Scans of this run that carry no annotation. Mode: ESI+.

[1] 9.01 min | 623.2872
Mass|norm. int.
143.000|5
227.179|5
435.225|15
461.227|8
462.214|12
463.211|10
464.205|8
507.239|6
535.236|7
535.253|5
535.269|7
536.237|5
548.233|5
563.262|48
564.267|16
565.276|7
567.255|6
595.276|7
621.335|5
621.422|7
621.441|6
623.284|100

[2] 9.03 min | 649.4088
Mass|norm. int.
206.780|4
271.166|16
272.169|8
285.155|4
287.117|4
318.141|5
326.183|8
327.193|38
328.198|11
344.192|6
345.204|7
371.173|4
376.193|6
380.195|4
391.253|5
593.342|6
594.347|5
645.294|5
646.277|11
647.273|5
647.449|5
649.407|100

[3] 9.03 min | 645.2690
Mass|norm. int.
106.074|13
193.194|11
253.148|11
271.171|16
272.173|20
287.129|14
295.197|12
318.139|17
327.191|80
328.214|19
330.175|11
345.306|13
359.180|18
481.433|11
531.345|12
593.341|21
607.420|12
641.383|11
642.399|22
643.365|12
643.434|18
645.265|100

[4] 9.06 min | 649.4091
Mass|norm. int.
154.959|6
225.088|7
270.314|6
271.166|18
274.169|6
280.143|8
326.182|7
327.193|40
328.197|25
329.174|6
339.188|8
345.198|10
357.200|7
359.181|9
376.266|6
413.863|6
563.395|6
589.286|7
647.352|7
647.432|19
647.472|14
649.406|100

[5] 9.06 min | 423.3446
Mass|norm. int.
121.098|4
137.130|4
141.067|4
151.030|4
159.109|8
185.141|5
189.165|4
211.118|4
213.171|8
217.044|4
217.267|5
234.228|4
245.225|4
287.155|4
295.200|4
355.656|4
359.210|4
377.332|4
400.283|4
409.351|4
421.295|13
423.343|100

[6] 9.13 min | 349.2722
Mass|norm. int.
87.873|7
93.892|9
95.084|8
107.087|13
121.100|14
151.150|9
163.148|8
209.057|9
229.191|8
237.183|15
239.204|9
266.201|8
286.178|7
291.268|9
303.146|10
303.270|7
304.176|7
327.214|8
333.897|8
347.223|8
347.296|33
349.273|100

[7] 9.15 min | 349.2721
Mass|norm. int.
107.083|5
135.082|4
143.836|3
205.192|4
217.144|4
221.145|3
224.207|3
235.143|3
237.186|4
244.885|4
278.231|4
280.789|3
284.295|3
296.038|4
299.238|3
307.125|4
309.197|4
311.314|4
321.688|3
339.813|4
347.295|14
349.271|100

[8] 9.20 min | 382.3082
Mass|norm. int.
99.078|6
129.000|5
145.099|5
155.011|5
174.990|5
185.020|5
205.027|6
216.037|5
227.062|5
236.114|6
246.102|5
263.098|5
273.180|9
279.164|5
282.051|6
297.114|5
315.229|5
327.227|6
333.267|5
363.305|5
367.332|5
382.306|100

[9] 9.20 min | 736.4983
Mass|norm. int.
107.082|4
108.079|4
139.067|5
146.103|4
173.124|4
185.073|5
227.134|5
263.321|4
270.844|5
302.954|5
306.122|5
325.164|4
333.176|5
423.348|4
449.377|4
474.375|8
503.273|5
507.349|5
528.326|5
732.509|6
734.536|5
736.494|100

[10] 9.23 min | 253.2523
Mass|norm. int.
60.087|62
98.102|64
109.100|92
109.889|59
111.111|70
115.049|58
125.139|68
137.133|56
189.165|76
193.120|56
217.886|61
231.937|100
235.240|67
243.890|79

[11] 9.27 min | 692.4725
Mass|norm. int.
191.183|3
215.140|4
219.128|3
226.943|3
265.256|3
266.178|3
301.209|3
311.273|3
325.250|4
357.242|3
363.319|4
408.320|3
409.249|3
443.491|3
448.269|3
482.346|3
520.320|3
618.229|4
621.445|3
627.388|4
664.619|3
692.472|100

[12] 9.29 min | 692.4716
Mass|norm. int.
68.058|2
139.118|2
167.071|2
183.099|2
189.083|2
201.165|2
273.182|2
286.165|2
287.154|2
307.151|2
308.200|2
349.281|2
369.207|2
382.311|3
422.217|2
483.292|2
550.231|2
591.808|2
625.389|2
689.348|2
690.434|2
692.469|100

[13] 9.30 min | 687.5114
Mass|norm. int.
92.867|29
156.138|24
171.124|23
200.163|100
201.167|58
327.236|23
337.187|29
359.139|23
377.340|23
378.307|24
381.301|24
391.262|26
394.253|24
413.304|41
414.312|23
454.781|28
618.406|25
619.402|38
663.838|23
667.571|24
670.483|27
685.421|58

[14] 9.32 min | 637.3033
Mass|norm. int.
142.078|9
167.084|8
188.058|7
251.131|7
285.726|8
355.242|7
364.169|8
463.209|12
535.236|10
536.256|9
554.018|7
563.257|44
564.269|25
565.288|14
572.343|7
607.413|8
609.267|11
633.413|16
634.434|8
635.413|14
635.509|10
637.298|100

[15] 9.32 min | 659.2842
Mass|norm. int.
185.013|9
195.076|8
205.109|8
209.044|10
223.162|8
274.182|9
277.165|9
351.147|9
367.225|9
393.266|8
411.259|8
520.086|10
572.291|8
593.407|9
613.402|11
631.400|10
655.413|12
656.411|11
656.492|9
657.356|11
657.435|10
659.283|100

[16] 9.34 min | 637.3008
Mass|norm. int.
155.038|8
274.192|9
293.209|8
307.156|9
361.273|8
415.147|8
433.206|8
435.207|9
464.203|11
509.246|11
534.123|9
535.227|10
535.245|11
535.262|11
563.262|51
564.259|28
565.289|10
591.252|10
604.107|9
635.344|13
635.382|12
637.299|100

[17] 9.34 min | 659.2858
Mass|norm. int.
107.049|11
113.070|12
174.136|14
197.911|13
215.102|10
250.309|11
273.184|21
301.208|13
327.238|12
328.221|10
353.259|12
380.183|11
405.188|12
407.217|12
522.318|11
573.492|11
577.416|10
614.398|10
657.400|12
657.410|14
657.466|22
659.282|100

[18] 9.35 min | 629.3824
Mass|norm. int.
177.095|7
209.108|8
243.129|7
249.105|7
277.146|7
291.161|7
299.293|7
301.200|7
302.213|6
305.192|7
322.145|7
324.378|8
348.327|8
349.244|7
403.251|7
485.278|8
534.234|7
555.308|7
587.382|7
626.325|7
627.371|14
629.380|100

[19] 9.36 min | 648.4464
Mass|norm. int.
222.156|4
247.133|4
251.205|4
266.161|4
271.165|4
273.172|4
299.129|5
317.210|4
398.240|4
409.285|4
417.227|4
477.246|4
535.270|4
550.867|4
606.370|4
629.598|4
640.189|5
645.353|7
645.483|4
646.190|4
646.439|5
648.442|100

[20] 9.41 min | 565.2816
Mass|norm. int.
201.153|8
210.128|8
219.131|8
267.169|9
287.111|9
299.187|8
341.242|25
375.260|8
409.230|7
410.231|10
436.194|11
450.239|11
491.401|8
509.279|8
521.255|8
531.497|7
537.290|24
538.264|13
562.368|20
562.431|10
563.359|19
565.283|100

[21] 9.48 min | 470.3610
Mass|norm. int.
106.061|7
109.106|6
116.059|6
125.094|6
127.135|7
162.090|12
162.912|6
184.887|10
212.036|6
274.156|6
286.289|6
299.803|9
392.320|6
400.280|7
407.817|6
433.315|6
441.354|6
452.348|16
467.364|9
467.436|7
467.533|6
470.360|100

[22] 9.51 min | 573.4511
Mass|norm. int.
157.100|3
184.122|3
223.064|2
235.131|3
273.188|3
285.277|2
287.135|3
319.266|2
349.185|3
389.476|2
423.143|3
437.156|2
450.096|3
499.326|3
506.132|2
510.295|3
532.278|2
545.077|2
556.230|2
571.297|2
571.832|3
573.449|100

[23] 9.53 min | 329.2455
Mass|norm. int.
123.121|6
209.197|7
245.225|5
257.027|5
260.192|8
268.087|6
315.169|5
317.895|5
326.238|6
327.225|10
327.348|6
329.247|100

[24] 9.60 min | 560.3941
Mass|norm. int.
159.039|3
180.099|2
200.169|2
209.142|3
224.121|3
238.144|2
253.102|3
265.156|2
279.233|2
310.204|2
311.206|3
326.197|4
329.246|3
354.220|3
361.238|2
387.247|2
392.144|2
478.330|2
489.229|2
525.298|2
557.377|2
560.394|100

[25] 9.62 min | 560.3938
Mass|norm. int.
108.077|4
138.055|4
179.037|4
194.141|4
196.098|4
204.028|5
217.015|4
255.221|4
273.170|7
274.188|6
286.903|4
301.201|5
303.222|5
309.156|4
310.199|7
311.196|7
411.318|4
422.885|4
450.278|5
557.462|6
558.362|6
560.392|100

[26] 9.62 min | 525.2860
Mass|norm. int.
190.908|9
225.139|13
257.071|10
259.207|8
273.179|26
274.183|9
354.284|10
395.190|12
410.199|9
410.237|8
424.229|12
443.106|8
445.438|8
469.254|18
497.291|15
499.491|8
517.967|8
522.392|10
522.599|48
523.390|18
523.602|35
525.289|100

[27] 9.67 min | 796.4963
Mass|norm. int.
162.070|10
216.149|11
248.142|10
258.285|10
291.132|9
292.151|9
317.171|10
371.230|11
429.296|10
437.805|10
481.320|10
491.251|10
581.360|16
595.777|10
607.390|11
654.911|12
732.486|11
745.514|10
755.503|11
793.530|18
793.578|10
796.499|100

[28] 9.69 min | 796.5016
Mass|norm. int.
126.018|8
203.142|8
217.086|7
239.060|8
265.169|8
276.163|7
315.091|7
326.339|7
339.179|7
350.112|8
381.304|9
399.158|7
447.351|8
581.372|14
595.423|8
596.468|7
607.383|17
617.448|8
647.076|7
792.548|12
794.550|11
796.493|100

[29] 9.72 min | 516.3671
Mass|norm. int.
99.108|8
101.039|10
110.102|8
111.121|8
147.118|9
149.102|8
154.157|8
167.095|7
175.078|8
181.115|8
239.133|7
247.121|8
259.153|8
284.131|8
288.097|9
363.681|7
400.296|7
445.320|9
447.315|15
468.370|9
514.366|10
516.365|100

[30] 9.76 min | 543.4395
Mass|norm. int.
100.109|7
119.088|8
121.098|6
208.970|6
226.951|6
239.164|6
251.101|7
257.254|6
269.092|7
269.226|6
315.155|6
321.261|6
339.300|7
379.307|6
484.999|6
524.258|6
524.295|6
526.402|6
534.778|8
540.351|9
541.364|8
543.437|100

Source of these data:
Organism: Cyanobacteria
Instrument: maXis
Method: maXis instrument
Project: Cyanobacterial collection Plate31
